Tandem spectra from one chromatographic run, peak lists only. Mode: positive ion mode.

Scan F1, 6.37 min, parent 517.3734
100.9473	5.3
104.1096	15.0
146.0091	5.9
184.0729	20.0
257.9710	4.2
348.0854	4.2
362.1245	8.2
371.2136	4.9
393.9368	4.4
397.3088	4.0
399.2425	4.6
426.1959	6.8
449.1859	5.3
465.2054	4.9
467.7980	5.9
480.2328	5.3
483.2796	4.4
489.2518	5.7
514.3076	4.6
515.2988	4.6
515.3250	6.1
517.3716	100.0

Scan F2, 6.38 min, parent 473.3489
166.9414	4.1
177.0197	4.1
186.0726	4.9
187.0753	5.3
193.9789	4.7
196.9564	5.3
262.9118	5.3
276.9680	4.9
286.2449	4.3
302.8862	4.7
303.0061	6.0
303.1857	5.6
327.9115	9.4
336.2971	6.2
344.9661	4.3
364.2181	4.3
388.3479	4.5
419.2266	4.5
439.2068	8.5
443.0576	5.1
467.1186	4.3
473.3453	100.0

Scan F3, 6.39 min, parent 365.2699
124.9357	6.4
133.9646	5.4
147.1252	8.0
170.0338	11.1
174.9567	8.6
176.0374	7.0
195.1153	21.3
196.1240	10.5
218.1973	9.6
274.9478	5.7
288.1648	10.5
305.2181	8.0
335.1887	6.7
349.3153	8.3
363.2593	7.6
365.2691	100.0

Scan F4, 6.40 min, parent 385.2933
80.0656	6.2
121.1095	5.6
148.0647	6.8
191.0741	5.4
195.0982	5.2
202.1693	4.8
273.1759	5.4
300.7307	9.3
324.2696	5.2
324.8997	6.2
327.2319	4.8
337.4069	6.0
339.0108	6.0
343.1164	5.2
345.9102	9.1
359.2058	5.2
366.2493	4.6
367.3256	6.2
373.2330	5.0
374.7601	5.2
383.2887	5.2
385.2925	100.0

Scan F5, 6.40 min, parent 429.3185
85.0246	8.0
151.0779	9.6
158.9273	8.0
174.9524	8.9
199.0179	6.1
206.9593	7.6
243.1967	12.7
256.9016	7.6
261.0351	5.7
272.1260	8.3
298.1467	9.2
311.2896	9.6
326.8841	8.9
371.7700	6.7
377.9113	10.5
386.1513	11.5
399.2477	6.7
402.7528	8.0
407.7211	9.2
407.9701	10.8
425.8622	6.7
429.3179	100.0

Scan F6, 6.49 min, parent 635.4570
199.0985	1.7
255.0729	2.0
309.2049	1.5
321.2434	6.0
337.1070	19.8
337.2083	23.0
338.1053	4.0
338.2105	1.8
343.2205	2.4
355.2159	95.5
356.2195	14.8
357.2266	2.6
358.2087	2.0
359.2109	2.7
373.2262	67.3
374.2290	13.8
375.2380	4.1
376.2287	1.9
377.2168	1.5
396.2401	4.6
534.7073	1.7
635.4572	100.0

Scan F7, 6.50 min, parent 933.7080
337.2054	8.9
338.2086	1.4
343.2229	29.2
344.2262	2.2
355.2159	46.3
356.2203	11.8
357.2194	2.0
373.2269	30.7
374.2306	7.5
375.2297	1.3
377.2212	1.3
635.4567	100.0
636.4606	38.2
637.4600	9.1
638.4637	2.0
639.4503	1.2
641.4680	2.7

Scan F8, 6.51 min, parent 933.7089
337.2050	10.1
338.2090	1.7
343.2233	24.5
355.2166	42.7
356.2228	7.6
373.2282	31.8
374.2280	4.0
635.3420	1.8
635.4564	100.0
636.3967	1.6
636.4609	39.3
637.4640	8.6
639.4477	1.1
641.4706	2.8

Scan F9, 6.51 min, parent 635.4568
181.0553	1.8
194.1213	2.4
199.0742	2.0
217.0744	2.2
243.0904	1.6
281.1782	1.6
321.2388	4.3
337.1058	16.9
337.2053	19.2
338.1110	4.2
338.2111	4.5
355.2168	100.0
356.2229	14.4
357.2184	3.2
364.1686	2.1
373.2263	67.2
374.2267	10.7
375.2343	1.7
484.8752	1.7
486.8418	2.0
562.2850	1.6
635.4549	72.9

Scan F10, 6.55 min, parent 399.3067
85.0243	17.0
161.1320	7.2
179.0024	6.9
256.2663	6.9
268.1990	8.2
276.2068	12.0
279.8855	7.9
282.8596	7.6
282.9656	10.4
311.9546	11.0
317.2037	6.9
324.0629	10.1
331.2193	6.9
333.2078	6.9
341.2710	6.9
355.2165	9.4
364.0561	7.9
366.9955	10.1
374.9865	8.2
381.1446	10.4
388.8399	8.5
399.3099	100.0

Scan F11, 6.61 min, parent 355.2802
77.0046	6.1
95.0165	7.5
99.0589	6.7
117.0695	5.9
139.1461	6.1
183.1688	9.1
184.0734	8.6
200.1824	7.5
205.0883	8.8
213.0701	8.6
219.9257	7.2
241.0970	6.1
243.1425	7.5
269.9121	5.9
272.8892	9.9
286.0988	5.6
308.9108	8.0
310.1531	6.4
316.9240	6.7
331.3062	15.8
353.2040	7.0
355.2817	100.0

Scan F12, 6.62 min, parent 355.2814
75.0258	53.3
83.0788	56.7
93.0406	38.3
101.0431	45.0
121.1039	48.3
125.0624	66.7
131.0880	61.7
132.0155	38.3
143.0542	41.7
162.9476	46.7
184.0743	58.3
203.1533	38.3
212.2015	38.3
264.2537	41.7
265.9672	48.3
271.0895	58.3
281.0808	41.7
305.1892	65.0
305.9357	40.0
331.3059	100.0
338.3162	43.3
349.3160	76.6

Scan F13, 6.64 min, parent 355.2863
99.0802	5.8
125.0549	4.5
133.1011	5.5
145.1023	4.1
184.0717	4.7
195.1359	4.1
197.9791	5.5
220.9424	7.0
244.2267	4.3
245.2321	7.8
263.2312	11.5
264.2352	5.3
267.9266	5.7
287.2430	5.5
291.1909	9.0
301.0323	6.0
310.8654	4.1
313.2956	9.4
331.2951	8.2
337.2829	12.3
350.8063	5.1
355.2817	100.0

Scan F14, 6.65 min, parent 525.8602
88.0366	21.4
97.1006	9.7
111.1151	9.3
133.0813	10.0
173.0200	12.1
201.0715	9.3
299.1295	9.0
313.2896	9.3
323.3584	10.4
328.1945	13.5
341.3087	100.0
342.3200	18.7
354.3109	33.9
421.2730	42.2
427.0938	11.4
460.8867	10.4
475.1435	10.0
487.3288	12.8
506.3734	9.7
508.1847	10.7
509.4247	20.8
525.8559	75.4

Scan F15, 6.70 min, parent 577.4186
80.9455	1.5
124.0529	2.3
125.0985	2.2
154.9371	1.7
184.0737	1.8
216.8188	1.8
231.0594	1.5
255.0977	1.8
269.2134	1.8
286.0877	1.5
332.2199	1.5
356.2029	1.7
382.8909	1.5
429.8936	1.5
455.2378	2.7
524.3433	1.9
538.9976	1.9
574.9771	1.6
575.1816	1.6
575.3192	5.6
575.4119	100.0
577.4272	11.7

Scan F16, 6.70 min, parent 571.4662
111.1151	16.2
115.0742	21.1
136.9316	15.5
183.2028	16.9
219.1112	27.5
233.2375	34.5
265.0035	19.7
298.1128	18.3
313.2778	23.2
316.0129	17.6
371.2269	100.0
372.1410	22.5
382.0378	15.5
382.0885	15.5
426.3396	29.6
433.2286	20.4
475.5252	26.8
542.1100	19.0
553.3347	19.0
553.4351	32.4
568.5840	20.4
571.4697	23.9

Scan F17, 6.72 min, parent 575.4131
125.1065	8.1
146.0218	8.4
184.0725	5.7
206.0233	4.8
209.0561	8.4
226.9537	5.9
254.9349	7.5
300.8896	5.2
313.2707	6.1
318.1257	5.0
335.2236	5.9
389.2031	5.2
469.0697	6.3
497.2206	10.0
509.1758	5.4
520.5300	4.8
523.5267	7.7
528.9348	7.5
532.5683	6.6
549.5432	5.7
555.3384	6.1
575.4110	100.0

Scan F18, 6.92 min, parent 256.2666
88.0779	4.6
89.0582	4.6
128.0193	6.0
144.1048	6.7
161.1008	4.2
169.1164	5.2
171.9490	5.0
176.1052	7.3
186.1899	5.2
195.1406	8.3
198.9973	4.0
215.1266	4.6
217.0038	5.4
240.1609	3.2
245.1526	4.6
256.2633	100.0

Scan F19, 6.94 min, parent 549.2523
95.0828	4.2
184.0775	6.0
391.1914	10.1
392.1935	4.8
404.2007	4.0
405.2103	6.0
406.2265	4.3
420.2579	5.3
421.2316	8.1
433.1747	5.1
433.2065	8.7
437.1628	4.8
448.2114	4.6
449.2363	5.7
461.2030	3.9
493.2589	4.2
494.2640	4.4
521.2624	22.2
522.2559	5.6
523.2582	4.9
546.4818	4.9
549.2516	100.0

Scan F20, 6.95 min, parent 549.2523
239.0835	3.0
376.3937	4.0
391.1973	3.7
392.1968	3.5
405.2056	3.0
406.2119	3.1
419.1788	4.1
419.2071	3.6
419.2297	4.6
420.2234	3.2
421.2348	3.2
433.2048	7.0
447.2318	3.8
448.2299	6.6
450.2315	3.6
461.1988	5.6
493.2459	4.2
521.2526	13.8
522.2618	3.6
523.2729	2.9
547.2899	3.2
549.2513	100.0

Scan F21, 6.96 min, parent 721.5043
89.0588	8.9
124.9953	7.3
168.0686	11.9
169.1015	8.9
184.0717	16.6
198.9780	7.0
244.0277	7.6
277.8536	8.3
314.0943	9.3
353.2648	7.6
381.3523	7.3
486.2505	8.9
519.3181	16.2
524.1932	8.6
554.7429	8.3
612.5738	7.6
620.1552	7.6
671.9815	7.6
687.1909	7.9
699.6990	7.6
719.7714	10.3
721.5114	100.0

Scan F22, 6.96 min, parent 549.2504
104.1056	4.8
146.9813	2.4
184.0760	2.3
376.1699	2.0
405.2088	3.1
419.1904	3.4
420.2306	2.5
421.2396	5.3
422.2411	2.5
433.2086	5.0
447.2126	2.0
449.2345	2.3
456.4275	2.5
461.1918	2.0
493.2610	4.5
521.2568	12.0
522.2640	3.4
546.3386	3.5
546.3666	4.5
546.4843	2.4
547.3570	5.0
549.2507	100.0

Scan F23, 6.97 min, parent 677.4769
184.0740	8.1
201.0227	3.4
202.8796	5.4
206.9268	3.9
242.0628	3.7
297.9367	4.0
311.1888	3.6
313.2916	4.5
317.0601	4.7
365.1336	5.1
397.0267	3.4
401.2720	3.6
427.2688	5.3
518.4885	4.2
537.4803	3.7
538.5094	13.5
539.5497	3.6
592.8095	4.2
656.0927	3.4
675.3067	3.4
675.5214	3.7
677.4820	100.0

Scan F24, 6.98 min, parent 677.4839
90.9732	4.8
140.0744	5.9
167.0685	5.5
184.0499	5.5
184.0744	24.7
198.9689	4.8
217.0116	6.2
284.0134	7.5
285.2809	5.5
312.2192	5.3
339.1028	5.9
387.0262	5.3
438.8158	5.9
488.2973	6.2
537.4433	5.0
538.3500	5.0
538.5176	8.7
539.5195	8.4
610.1813	8.2
624.0424	5.0
655.3619	6.8
677.4839	100.0

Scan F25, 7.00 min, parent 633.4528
82.9438	4.6
158.9349	4.6
184.0767	3.5
192.1425	3.5
264.2683	4.2
270.2791	4.6
274.0956	3.7
274.2791	4.2
310.2293	3.5
313.2639	3.5
349.2861	3.9
367.1963	4.8
373.2079	4.2
380.7703	3.9
428.4892	3.5
449.2351	4.0
546.3496	3.7
573.7952	3.7
588.0081	3.9
617.9067	4.6
630.3916	4.4
633.4567	100.0

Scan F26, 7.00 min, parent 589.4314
122.0721	3.4
234.1215	4.0
275.1298	6.1
330.9092	3.7
345.2039	3.6
367.2124	3.3
393.2275	5.1
407.2064	5.4
409.3518	5.4
410.1797	5.4
427.2229	3.7
451.4295	4.0
466.2323	3.9
495.4847	3.1
499.0827	3.4
529.2640	6.5
530.3588	3.4
546.1298	4.0
557.0950	3.6
558.0497	5.3
573.9321	4.3
589.4306	100.0

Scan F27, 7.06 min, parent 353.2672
77.0057	5.1
79.0516	5.4
95.0151	11.2
99.1146	5.8
111.1136	5.1
123.1211	6.6
125.0005	6.3
137.1317	5.6
184.0748	8.3
212.1632	6.3
225.1765	7.8
231.1466	5.1
239.2292	5.4
313.2924	7.3
314.2800	5.1
321.1305	6.1
330.8906	6.3
331.3082	25.3
332.3070	8.0
338.3448	7.5
344.7993	6.3
353.2664	100.0

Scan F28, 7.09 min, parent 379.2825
79.0514	6.1
83.0806	11.2
99.1183	6.4
155.0128	5.9
184.0746	6.7
195.1144	6.4
228.0732	4.5
229.0741	5.6
241.0642	7.0
339.2179	4.7
342.8347	5.6
343.1151	8.7
343.2007	8.9
348.2061	5.0
355.1265	5.3
356.3289	7.5
358.2417	7.5
361.2107	8.9
376.7755	7.5
377.1823	5.0
379.2825	100.0

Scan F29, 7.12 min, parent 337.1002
142.9815	6.0
195.1411	5.4
229.0740	6.0
234.9796	9.7
303.2290	6.3
337.1024	100.0

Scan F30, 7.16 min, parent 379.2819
133.9660	3.9
155.0127	4.3
160.0444	3.9
161.0189	3.7
184.9877	3.4
185.0409	3.2
194.0397	4.1
210.8514	5.1
227.1513	3.2
235.1308	4.9
319.1951	4.5
336.1274	3.2
336.1948	3.6
337.1897	5.2
346.7237	4.9
357.2261	3.0
359.7215	5.2
363.3205	3.6
364.9640	4.9
377.3143	4.9
377.3418	5.2
379.2832	100.0

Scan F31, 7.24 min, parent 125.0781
83.0603	19.5
84.9552	40.7
116.9676	43.2
120.9335	27.1
125.0812	100.0

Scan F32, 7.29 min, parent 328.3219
95.0725	5.3
165.0564	7.6
271.0854	4.8
285.2809	5.6
309.1315	6.2
310.2697	6.7
311.2900	16.0
311.3239	10.1
312.3073	7.3
328.3257	100.0

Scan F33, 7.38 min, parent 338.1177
80.9455	100.0
142.9382	78.4
171.0206	54.1
185.0098	86.5
185.8922	64.9
214.8754	59.5
278.2537	56.8
299.1941	54.1
309.8967	56.8
335.0327	54.1
335.8323	45.9
336.2273	83.8

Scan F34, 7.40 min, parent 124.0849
106.0639	3.4
115.9651	4.1
119.9559	5.8
124.0876	100.0

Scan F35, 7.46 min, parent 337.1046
95.0872	3.4
128.1088	2.6
129.0924	3.9
149.0137	5.3
207.1637	3.4
242.8476	3.0
246.0734	2.5
247.0927	2.6
254.8393	3.6
282.2896	5.6
287.1368	3.9
291.1465	3.1
308.9013	3.4
313.2139	5.4
314.2231	3.7
327.9139	2.5
331.2179	18.7
332.2122	2.5
335.0275	3.4
335.2799	3.0
337.1060	100.0

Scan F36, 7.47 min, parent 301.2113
75.0420	6.0
85.1027	5.5
90.0582	4.8
90.9757	8.2
97.0994	5.5
111.1085	6.2
125.1330	5.7
140.1099	4.3
183.1774	4.6
240.2420	22.2
254.2487	4.6
257.0404	3.7
257.2519	8.9
258.2536	20.8
259.2487	4.1
259.2852	7.8
266.9079	5.0
275.2548	4.8
276.2588	16.2
299.3147	10.1
301.2093	100.0

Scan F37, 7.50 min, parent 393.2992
142.9889	6.0
155.0086	3.2
165.1597	4.3
191.0200	5.0
201.0757	3.6
206.8821	2.8
228.0797	3.7
246.0330	3.4
306.1921	3.0
311.2236	3.7
314.1996	3.7
328.1763	4.4
349.1902	5.3
353.2857	3.7
364.2024	3.4
367.1996	3.7
372.1925	3.2
377.2794	5.9
391.1264	3.6
391.3267	3.0
393.3015	100.0

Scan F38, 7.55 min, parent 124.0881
115.9630	5.9
119.9556	6.1
124.0845	100.0

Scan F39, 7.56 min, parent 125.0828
83.0615	34.0
84.9496	44.7
116.9710	100.0
120.9569	46.8
123.1567	70.2

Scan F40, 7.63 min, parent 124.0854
83.0602	5.7
115.9686	4.7
124.0867	100.0

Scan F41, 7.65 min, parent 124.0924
83.0615	91.7
106.0775	79.2
107.0634	100.0

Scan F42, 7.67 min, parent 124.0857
115.9631	11.5
124.0870	100.0

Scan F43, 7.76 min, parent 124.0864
107.0578	4.5
116.9619	4.1
119.9589	6.6
124.0853	100.0

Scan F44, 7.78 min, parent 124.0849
107.0593	3.3
124.0857	100.0

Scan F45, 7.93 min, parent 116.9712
76.9331	31.5
92.9457	14.8
116.9711	100.0

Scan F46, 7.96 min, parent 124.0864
84.0568	3.9
124.0866	100.0

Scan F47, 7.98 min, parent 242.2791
85.0986	74.3
184.8821	100.0
215.1280	45.7
222.0047	60.0
224.8485	48.6

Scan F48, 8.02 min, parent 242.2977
85.1025	100.0
86.1016	37.0
149.0756	29.6
163.9927	33.3

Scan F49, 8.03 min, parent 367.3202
119.0846	6.0
184.0754	9.8
185.8960	8.9
189.0635	5.1
198.8705	10.2
209.1134	6.3
216.0406	6.3
251.1299	5.1
252.8769	7.6
301.2126	8.6
321.2046	5.4
324.2126	8.6
324.3244	7.6
346.0017	7.6
349.1734	9.2
362.6637	5.7
364.8418	7.3
365.1332	30.5
367.3165	100.0

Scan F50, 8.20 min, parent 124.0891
83.0591	5.7
84.0567	3.8
100.9394	3.4
109.8558	3.3
124.0868	100.0

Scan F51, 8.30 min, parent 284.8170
80.9474	63.5
84.0724	39.7
90.9775	34.9
98.0921	36.5
123.1156	28.6
152.1329	41.3
153.1163	39.7
178.9514	36.5
189.1038	25.4
215.8828	38.1
216.9261	60.3
225.0728	36.5
227.1210	28.6
228.9071	50.8
240.8763	42.9
248.9004	42.9
251.9107	100.0
253.9108	31.8
261.9017	57.1
265.8651	28.6
279.9190	52.4
281.8830	49.2

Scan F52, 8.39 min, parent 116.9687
74.9363	100.0
92.9475	90.5
112.9531	36.5
116.9705	63.5

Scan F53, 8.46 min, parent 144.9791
104.0351	5.2
121.9653	100.0
123.9600	15.9
131.9630	5.4
144.9793	20.9

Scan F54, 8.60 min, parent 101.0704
100.0119	13.1
101.0264	6.6
101.0710	100.0
101.1055	5.1

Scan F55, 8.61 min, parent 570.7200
81.0673	8.6
136.8500	8.6
138.0681	7.9
144.1067	9.9
184.8855	11.2
186.1268	9.5
208.9131	8.9
213.0801	11.2
232.1096	10.5
255.1590	8.6
285.8181	11.8
300.2892	22.7
313.3289	11.5
336.9069	7.9
342.7810	12.8
344.9013	8.2
365.8111	7.9
371.1620	9.2
486.9443	10.5
546.9917	10.9
568.5710	53.9
570.7211	100.0

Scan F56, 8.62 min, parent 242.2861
85.0996	7.2
107.9664	7.7
117.9588	6.1
135.9670	4.5
184.8842	13.3
198.1929	5.9
242.2875	100.0

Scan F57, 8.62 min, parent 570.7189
186.1243	5.3
200.9518	6.1
230.8880	8.0
244.1626	6.3
250.8697	5.7
264.2778	6.3
282.2381	7.2
282.2784	20.6
301.2982	6.5
336.9283	5.7
342.7935	8.0
347.0178	6.5
389.2493	6.1
402.7476	5.5
454.0182	5.9
486.7095	5.1
545.4887	7.4
562.3156	7.8
563.3747	5.7
568.5056	9.1
568.5706	39.4
570.7214	100.0

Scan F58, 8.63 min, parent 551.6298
80.0214	7.6
82.9479	14.3
90.9736	7.3
107.9646	8.3
117.0921	10.2
133.1012	10.8
146.9076	8.3
184.8866	14.3
190.8984	21.6
240.8729	9.2
280.8771	8.3
282.2753	13.7
298.3497	8.9
298.7167	7.3
343.1287	7.9
410.4940	7.6
446.7149	10.5
488.4816	9.5
506.6645	8.3
547.9800	7.6
548.6458	10.5
551.6313	100.0

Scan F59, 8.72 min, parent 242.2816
85.1023	6.8
107.9655	6.0
116.9701	10.4
130.9677	4.0
133.9750	5.7
156.0847	6.0
184.0632	5.5
185.8878	3.4
197.1061	7.4
214.1218	6.6
228.8921	5.5
238.8773	4.3
242.2844	100.0

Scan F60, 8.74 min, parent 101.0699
100.1120	13.3
101.0692	100.0
101.3348	3.9

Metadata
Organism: Homo sapiens
MS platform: impact
Method: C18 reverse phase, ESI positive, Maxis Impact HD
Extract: ethanol-water (9:1)
Time: day 2
Material: feces
Clinical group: healthy
Project: Malawi Legume Study
MassIVE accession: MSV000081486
